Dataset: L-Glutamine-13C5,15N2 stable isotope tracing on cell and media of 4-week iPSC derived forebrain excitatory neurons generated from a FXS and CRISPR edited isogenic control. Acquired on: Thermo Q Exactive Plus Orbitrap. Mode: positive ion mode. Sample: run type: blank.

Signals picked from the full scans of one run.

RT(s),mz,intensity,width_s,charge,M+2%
238,331.129,5.0e5,25,-,-
238,434.098,2.0e5,30,-,-
238,337.139,6.2e4,20,-,-
238,211.108,5.7e4,29,-,-
240,154.123,7.8e4,68,-,-
240,275.114,5.2e4,12,-,-
240,119.090,4.5e4,13,-,-
240,211.180,4.2e4,13,-,-
241,130.098,4.4e4,15,-,-
241,91.095,4.1e4,16,-,-
243,181.108,5.0e5,17,-,-
243,350.113,7.4e4,15,-,-
243,95.086,7.0e4,41,-,-
243,184.133,4.9e4,15,-,-
244,332.132,1.2e5,25,-,-
244,155.107,6.4e4,23,-,-
244,531.407,5.8e4,29,-,-
244,156.991,5.4e4,13,-,-
244,179.093,4.6e4,13,-,-
246,529.178,1.1e5,35,-,-
246,291.116,8.7e4,20,-,-
246,379.069,7.1e4,19,-,-
246,359.121,6.1e4,16,-,-
246,215.158,5.0e4,10,-,-
247,118.086,6.1e5,16,-,-
247,357.088,1.1e5,29,-,-
247,235.080,8.5e4,62,-,-
247,326.280,5.7e4,13,-,-
247,684.202,4.7e4,10,-,-
247,126.128,4.7e4,17,-,-
248,216.159,9.9e4,23,-,-
248,130.050,7.9e4,17,-,-
248,238.180,4.8e4,12,-,-
250,308.170,1.5e5,28,-,-
251,115.123,8.3e5,19,-,-
251,268.104,2.9e5,25,-,-
251,454.164,1.2e5,30,-,-
251,183.088,7.7e4,26,-,-
251,192.986,7.6e4,9,-,-
251,336.145,5.5e4,25,-,-
251,141.077,5.4e4,13,-,-
251,436.342,5.2e4,26,-,-
251,295.119,5.1e4,9,-,-
253,410.138,4.5e5,26,1,-
253,269.062,8.4e4,14,-,-
253,209.165,4.7e4,10,-,-
254,228.086,2.2e5,17,-,-
254,239.981,9.2e4,10,-,-
254,327.106,8.0e4,19,-,-
254,339.264,8.0e4,43,-,-
254,112.040,6.2e4,25,-,-
254,111.044,5.6e4,17,-,-
254,175.098,4.8e4,20,-,-
254,165.139,4.6e4,20,-,-
256,295.033,2.8e5,14,-,-
256,416.373,1.8e5,133,-,-
256,159.092,1.6e5,32,-,-
256,288.098,1.2e5,23,-,-
256,264.144,1.2e5,33,-,-
256,207.113,8.0e4,17,-,-
256,286.310,6.9e4,32,-,-
256,182.081,6.7e4,30,-,-
256,376.305,6.2e4,13,-,-
256,120.066,5.5e4,61,-,-
257,168.069,3.2e5,14,-,-
257,134.027,1.2e5,16,-,-
257,222.097,1.2e5,17,-,-
257,335.025,7.6e4,10,-,-
257,284.961,6.8e4,72,-,-
257,238.107,6.7e4,16,-,-
257,490.175,6.4e4,7,-,-
257,311.269,6.4e4,23,-,-
257,269.099,6.3e4,81,-,-
257,231.134,6.2e4,16,-,-
257,117.066,6.1e4,67,-,-
257,168.077,5.9e4,7,-,-
257,254.175,5.7e4,35,-,-
257,175.087,5.1e4,25,-,-
259,273.051,7.5e5,17,-,-
259,75.058,1.3e5,16,-,-
259,132.066,1.2e5,17,-,-
259,296.127,1.1e5,17,-,-
259,311.007,8.5e4,20,-,-
259,506.121,7.6e4,24,-,-
259,243.041,5.4e4,10,-,-
260,307.131,4.8e5,23,1,-
260,567.077,1.9e5,14,-,-
260,523.114,1.9e5,13,-,-
260,180.138,1.6e5,49,-,-
260,292.139,1.4e5,17,-,-
260,545.095,1.1e5,13,-,-
260,220.097,9.4e4,9,-,-
260,178.108,9.1e4,33,-,-
260,583.051,7.0e4,10,-,-
261,104.071,8.4e5,23,-,-
261,212.055,1.6e5,9,-,-
261,501.131,1.3e5,10,-,-
261,289.025,1.1e5,17,-,-
261,226.108,1.0e5,17,-,-
261,195.113,9.3e4,96,-,-
261,240.142,7.6e4,20,-,-
261,87.056,7.1e4,57,-,-
263,481.211,1.0e6,23,1,-
263,313.129,4.5e5,19,1,-
263,220.128,3.6e5,16,-,-
263,70.066,3.2e5,148,-,-
263,246.114,2.7e5,23,-,-
263,148.039,2.6e5,16,-,-
263,369.149,1.9e5,26,-,-
263,220.104,1.7e5,23,-,-
263,220.140,1.5e5,22,-,-
263,287.114,1.5e5,24,-,-
263,258.074,1.2e5,20,-,-
263,264.082,1.0e5,14,-,-
263,484.139,9.4e4,20,-,-
263,514.144,7.9e4,9,-,-
263,171.109,5.7e4,43,-,-
264,166.050,7.5e5,14,1,-
264,261.134,3.2e5,22,-,-
264,221.116,2.7e5,20,-,-
264,189.066,2.5e5,14,-,-
264,203.111,2.4e5,23,-,-
264,164.092,1.7e5,19,-,-
264,503.193,1.3e5,36,-,-
264,221.092,1.3e5,14,-,-
264,204.134,1.0e5,10,-,-
264,516.212,8.5e4,14,-,-
264,274.055,7.8e4,12,-,-
264,149.082,7.7e4,6,-,-
264,265.023,7.6e4,17,-,-
264,182.056,7.5e4,11,-,-
264,447.214,7.5e4,9,-,-
266,184.097,9.9e5,20,1,-
266,159.076,4.6e5,14,-,-
266,88.113,4.1e5,66,-,-
266,305.143,2.2e5,23,-,-
266,156.065,1.2e5,35,-,-
266,312.105,9.7e4,14,-,-
266,149.092,9.2e4,14,-,-
266,647.143,9.2e4,19,-,-
266,163.133,8.7e4,61,-,-
266,146.154,8.5e4,43,-,-
266,134.118,8.2e4,30,-,-
267,227.085,2.5e5,20,-,-
267,124.076,1.2e5,27,-,-
267,232.108,1.1e5,23,-,-
267,76.281,9.8e4,23,-,-
267,116.035,8.7e4,11,-,-
267,161.092,8.2e4,16,-,-
267,100.040,7.3e4,139,-,-
267,453.343,6.8e4,13,-,-
267,244.263,6.0e4,10,-,-
269,220.107,5.4e5,20,-,-
269,252.090,3.5e5,20,-,-
269,600.183,2.6e5,19,-,-
269,324.092,2.5e5,20,-,-
269,220.132,2.3e5,23,-,-
269,622.165,1.8e5,19,-,-
269,159.149,1.6e5,55,-,-
269,160.097,1.6e5,30,-,-
269,425.201,1.5e5,16,-,-
269,257.041,1.1e5,24,-,-
269,429.278,1.1e5,25,-,-
269,167.154,1.0e5,49,-,-
269,265.154,9.4e4,45,-,-
269,257.128,8.8e4,33,-,-
269,268.177,7.6e4,23,-,-
269,220.223,7.4e4,13,-,-
269,663.452,7.4e4,9,-,-
270,90.055,5.6e5,20,-,-
270,585.259,3.4e5,10,1,-
270,264.123,3.2e5,29,-,-
270,220.097,1.4e5,13,-,-
270,555.235,1.3e5,19,-,-
270,194.081,9.5e4,26,-,-
270,172.170,8.8e4,51,-,-
272,186.076,3.5e5,20,-,-
272,114.111,2.7e5,140,-,-
272,184.181,2.7e5,59,-,-
272,462.130,1.8e5,30,-,-
272,267.077,1.6e5,19,-,-
272,625.160,1.2e5,16,-,-
272,98.024,1.1e5,14,-,-
272,198.124,1.1e5,45,-,-
272,323.095,7.5e4,13,-,-
272,263.102,7.1e4,13,-,-
272,87.100,5.6e4,11,-,-
273,146.118,7.0e5,17,-,-
273,126.066,5.7e5,16,-,-
273,267.173,5.5e5,42,-,-
273,192.052,2.9e5,20,-,-
273,539.227,2.5e5,19,-,-
273,549.247,2.2e5,21,1,-
273,140.071,1.7e5,27,-,-
273,290.153,1.4e5,17,-,-
273,114.128,1.4e5,153,-,-
273,370.153,1.0e5,9,-,-
273,116.127,9.1e4,87,-,-
273,158.165,9.0e4,66,-,-
273,247.091,9.0e4,22,-,-
273,116.090,6.1e4,14,-,-
274,246.099,2.2e5,17,-,-
274,397.080,2.0e5,19,-,-
274,91.054,1.8e5,22,-,-
274,130.065,9.7e4,10,-,-
274,353.068,9.1e4,9,-,-
274,328.176,8.5e4,13,-,-
274,124.041,7.7e4,10,-,-
274,234.185,7.5e4,13,-,-
276,292.118,5.3e5,29,1,-
276,353.098,3.7e5,13,-,-
276,204.123,3.0e5,37,-,-
276,392.075,1.7e5,11,-,-
276,137.082,1.1e5,49,-,-
276,724.211,9.6e4,16,-,-
276,72.045,9.5e4,82,-,-
277,104.071,8.9e5,6,-,-
277,103.054,3.9e5,6,-,-
277,596.151,2.4e5,26,-,-
277,282.133,2.1e5,21,-,-
277,178.086,1.2e5,20,-,-
277,217.064,1.2e5,20,-,-
277,708.510,9.8e4,13,-,-
277,282.148,9.2e4,16,-,-
277,76.076,9.2e4,32,-,-
277,83.086,9.0e4,56,-,-
277,85.071,8.8e4,10,-,-
279,111.056,8.1e5,69,-,-
279,331.108,5.5e5,17,-,-
279,311.123,3.3e5,24,-,-
279,174.058,2.9e5,16,-,-
279,204.087,2.4e5,30,-,-
279,219.077,1.8e5,17,-,-
279,561.208,1.6e5,16,-,-
279,248.128,1.3e5,11,-,-
279,406.116,1.1e5,23,-,-
279,112.112,1.1e5,90,-,-
279,564.221,9.7e4,13,-,-
279,574.225,9.2e4,10,-,-
279,275.111,9.1e4,7,-,-
280,258.170,7.1e5,13,-,-
280,149.060,4.2e5,6,-,-
280,345.087,4.0e5,20,-,-
280,210.196,3.0e5,157,-,-
280,428.275,2.4e5,62,-,-
280,231.077,1.7e5,6,-,-
280,259.072,1.5e5,11,-,-
280,88.278,1.5e5,19,-,-
280,117.085,1.2e5,10,-,-
280,650.238,1.2e5,21,-,-
280,177.102,9.6e4,26,-,-
280,175.087,9.6e4,13,-,-
280,239.086,9.5e4,11,-,-
280,213.160,7.4e4,6,-,-
282,391.072,7.7e5,19,-,-
282,432.112,5.6e5,17,-,-
282,128.053,3.1e5,19,-,-
282,263.121,2.3e5,23,-,-
282,727.206,1.9e5,14,-,-
282,393.069,1.1e5,16,-,-
283,209.095,9.4e5,11,1,-
283,244.097,8.1e5,26,-,-
283,488.186,8.1e5,21,-,-
283,114.038,5.8e5,21,-,-
283,353.139,5.3e5,20,-,-
283,182.081,4.8e5,9,-,-
283,98.097,3.7e5,177,-,-
283,347.082,2.7e5,17,-,-
283,510.168,2.5e5,14,-,-
283,158.118,2.3e5,20,-,-
283,702.229,1.6e5,10,-,-
284,104.071,9.5e5,18,-,-
284,162.091,6.0e5,17,-,-
284,387.194,5.2e5,16,-,-
284,317.140,4.7e5,11,-,-
284,332.111,3.3e5,13,-,-
284,136.076,3.0e5,11,-,-
284,629.272,2.6e5,11,-,-
284,284.113,2.4e5,7,-,-
284,82.034,2.2e5,26,-,-
284,530.237,1.4e5,7,-,-
284,214.099,1.1e5,33,-,-
286,194.085,3.6e5,36,-,-
286,119.073,3.2e5,11,-,-
286,354.136,2.7e5,17,-,-
286,185.092,2.0e5,23,-,-
286,212.074,1.6e5,7,-,-
286,140.038,1.4e5,24,-,-
287,274.107,5.3e5,19,-,-
287,262.108,4.8e5,23,-,-
287,105.070,4.1e5,20,-,-
287,176.092,3.5e5,19,-,-
287,307.111,3.2e5,13,-,-
287,328.113,2.7e5,20,-,-
287,328.101,2.1e5,11,-,-
287,687.214,1.9e5,13,-,-
287,77.039,1.8e5,14,-,-
287,212.106,1.6e5,21,-,-
289,515.263,6.3e5,31,-,-
289,102.047,4.2e5,13,-,-
289,399.140,2.5e5,10,-,-
289,93.070,2.5e5,16,-,-
289,129.139,1.8e5,13,-,-
290,86.097,8.1e5,11,-,-
290,148.076,5.9e5,10,-,-
290,87.092,2.9e5,131,-,-
291,158.081,4.4e5,20,-,-
291,119.073,3.9e5,8,-,-
291,192.102,3.7e5,16,-,-
291,161.107,3.3e5,17,-,-
293,564.179,6.6e5,31,1,-
293,166.075,3.8e5,14,-,-
293,121.065,3.5e5,18,-,-
293,166.109,3.5e5,13,-,-
293,172.076,2.9e5,11,-,-
293,166.069,2.8e5,16,-,-
293,120.066,1.9e5,27,-,-
293,85.028,1.8e5,20,-,-
294,505.242,5.9e5,31,-,-
294,212.128,4.3e5,17,-,-
294,96.045,2.2e5,24,-,-
296,330.027,6.3e5,16,-,-
296,106.053,1.8e5,28,-,-
297,320.151,8.3e5,23,-,-
297,398.128,7.5e5,30,-,-
297,73.538,7.4e5,23,-,-
297,82.514,7.3e5,18,-,-
297,277.141,4.2e5,10,-,-
297,595.288,4.1e5,24,-,-
299,988.162,5.4e5,20,1,-
299,73.234,4.8e5,13,-,-
299,202.180,3.7e5,23,-,-
299,142.123,2.8e5,40,-,-
300,280.139,1.0e6,16,-,-
300,294.206,5.2e5,14,-,-
300,77.833,3.3e5,11,-,-
300,552.171,3.0e5,18,-,-
300,111.044,1.5e5,23,-,-
301,330.033,1.0e6,16,-,-
301,372.090,6.3e5,13,-,-
301,98.984,4.8e5,11,-,-
301,293.992,3.9e5,21,-,-
301,253.122,3.5e5,11,-,-
301,329.867,3.4e5,16,-,-
301,319.154,3.2e5,18,-,-
301,279.159,2.3e5,26,-,-
301,230.118,1.7e5,17,-,-
303,139.098,6.3e5,13,-,-
303,277.199,1.4e5,17,-,-
304,102.092,1.6e5,17,-,-
304,122.081,1.3e5,16,-,-
304,85.028,1.1e5,10,-,-
306,294.187,5.6e5,20,-,-
306,294.117,4.6e5,4,-,-
306,330.015,4.2e5,4,-,-
306,276.109,2.1e5,27,-,-
306,251.185,1.7e5,17,-,-
307,192.090,3.3e5,13,-,-
307,98.984,3.1e5,6,-,-
307,262.129,2.7e5,17,-,-
307,174.128,2.3e5,27,-,-
307,214.099,1.6e5,14,-,-
307,293.994,1.4e5,9,-,-
308,123.040,4.8e5,31,-,-
308,582.137,4.7e5,13,-,-
308,236.112,3.6e5,10,-,-
308,309.090,3.4e5,13,-,-
308,198.113,2.6e5,37,-,-
308,186.076,1.5e5,13,-,-
310,162.076,2.5e5,23,-,-
310,144.102,2.4e5,30,-,-
310,75.057,1.3e5,7,-,-
310,85.077,1.3e5,13,-,-
310,213.123,1.3e5,16,-,-
311,196.133,4.0e5,20,-,-
311,104.107,3.6e5,17,-,-
311,283.041,3.4e5,11,-,-
311,125.071,2.7e5,23,-,-
311,80.050,2.6e5,20,-,-
311,134.060,2.3e5,18,-,-
311,650.238,2.2e5,14,-,-
311,117.074,1.8e5,27,-,-
311,145.097,1.7e5,21,-,-
311,227.175,1.6e5,11,-,-
313,269.080,6.4e5,16,-,-
313,190.107,5.0e5,18,-,-
313,224.111,4.2e5,16,-,-
313,132.117,4.1e5,13,-,-
313,509.217,4.0e5,13,-,-
313,132.152,3.4e5,10,-,-
313,140.037,2.1e5,14,-,-
313,384.180,1.9e5,10,-,-
313,86.122,1.7e5,13,-,-
313,586.262,8.6e4,7,-,-
314,162.022,1.0e6,14,-,-
314,353.210,9.4e5,13,1,-
314,209.092,6.8e5,11,-,-
314,170.094,6.5e5,16,-,-
314,332.110,3.6e5,9,-,-
314,132.089,3.5e5,13,-,-
